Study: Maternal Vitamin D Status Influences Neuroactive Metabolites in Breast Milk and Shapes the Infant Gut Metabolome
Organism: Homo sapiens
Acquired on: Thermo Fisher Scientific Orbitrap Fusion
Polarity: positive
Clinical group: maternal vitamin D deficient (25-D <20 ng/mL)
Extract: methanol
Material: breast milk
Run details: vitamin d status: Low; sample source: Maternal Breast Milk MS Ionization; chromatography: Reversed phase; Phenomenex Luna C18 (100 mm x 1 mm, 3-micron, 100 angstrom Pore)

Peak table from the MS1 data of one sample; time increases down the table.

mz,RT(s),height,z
416.257,717,9.6e4,1
453.209,717,1.6e4,-
437.235,717,5.8e4,-
386.275,718,5.2e4,1
358.244,718,5.1e4,1
370.243,718,1.3e4,-
341.217,718,5.0e4,1
312.238,718,3.6e4,-
371.336,718,2.7e4,-
342.249,718,1.6e4,-
356.228,718,1.5e4,-
171.102,718,1.2e4,-
238.201,719,1.3e4,-
371.301,719,7.4e4,1
193.143,720,1.6e4,-
371.267,720,1.2e4,-
267.180,720,4.2e4,1
516.301,721,1.3e4,-
371.293,722,1.6e4,-
171.102,723,1.2e4,-
416.212,725,3.2e4,1
399.186,726,2.2e4,-
429.233,727,1.9e4,-
371.264,727,1.4e4,-
129.055,727,1.2e5,-
372.304,728,1.8e4,-
446.259,728,2.6e4,-
474.290,728,2.1e4,-
481.261,729,4.6e4,1
324.202,729,1.4e4,-
186.149,729,1.4e4,-
497.235,729,1.2e4,-
371.343,730,1.6e4,-
371.365,732,2.0e4,-
148.019,732,1.4e4,-
402.269,733,4.5e4,1
400.254,733,1.3e4,-
385.243,734,4.7e4,1
372.223,734,1.5e4,-
371.330,734,6.7e4,-
430.301,734,4.3e4,1
129.055,736,1.2e5,-
371.365,736,1.6e4,-
116.107,737,5.4e4,-
311.206,737,5.0e4,-
371.301,737,6.1e4,-
356.264,737,4.3e4,-
328.233,737,3.8e4,1
358.244,737,1.5e4,-
333.188,737,1.2e4,-
341.217,738,1.3e4,-
186.222,739,1.3e4,-
460.238,739,2.1e4,1
371.329,740,7.5e4,-
525.287,741,3.7e4,1
490.285,741,3.3e4,1
443.212,741,1.6e4,-
473.259,741,2.8e4,-
518.316,742,2.2e4,-
190.050,743,1.7e4,-
541.261,743,1.2e4,-
237.170,743,1.2e4,-
401.763,743,1.8e4,-
371.366,743,1.6e4,-
372.303,745,1.6e4,-
171.102,746,1.2e4,-
371.288,747,1.4e4,-
371.300,747,6.5e4,1
429.269,747,4.2e4,1
446.296,747,3.9e4,-
474.327,747,2.9e4,1
370.243,748,1.3e4,-
371.227,748,2.2e4,-
569.313,749,2.2e4,-
200.143,750,9.7e4,1
592.389,751,1.0e5,1
385.243,751,1.3e4,-
355.233,752,5.2e4,1
517.285,752,2.1e4,-
562.342,752,1.6e4,-
372.259,752,5.5e4,-
504.265,752,1.9e4,-
487.238,752,1.5e4,-
534.311,753,2.3e4,-
400.290,755,3.2e4,1
371.264,756,1.5e4,-
473.295,757,3.1e4,-
518.353,758,2.1e4,-
490.322,759,2.9e4,1
608.384,761,1.0e5,1
591.358,761,9.3e4,1
636.415,761,6.8e4,1
371.301,761,5.9e4,-
613.339,761,1.6e4,-
326.254,761,1.3e4,-
115.964,762,1.1e5,-
296.183,762,2.0e4,-
186.222,762,1.4e4,-
561.311,762,1.4e4,1
281.196,762,2.1e4,-
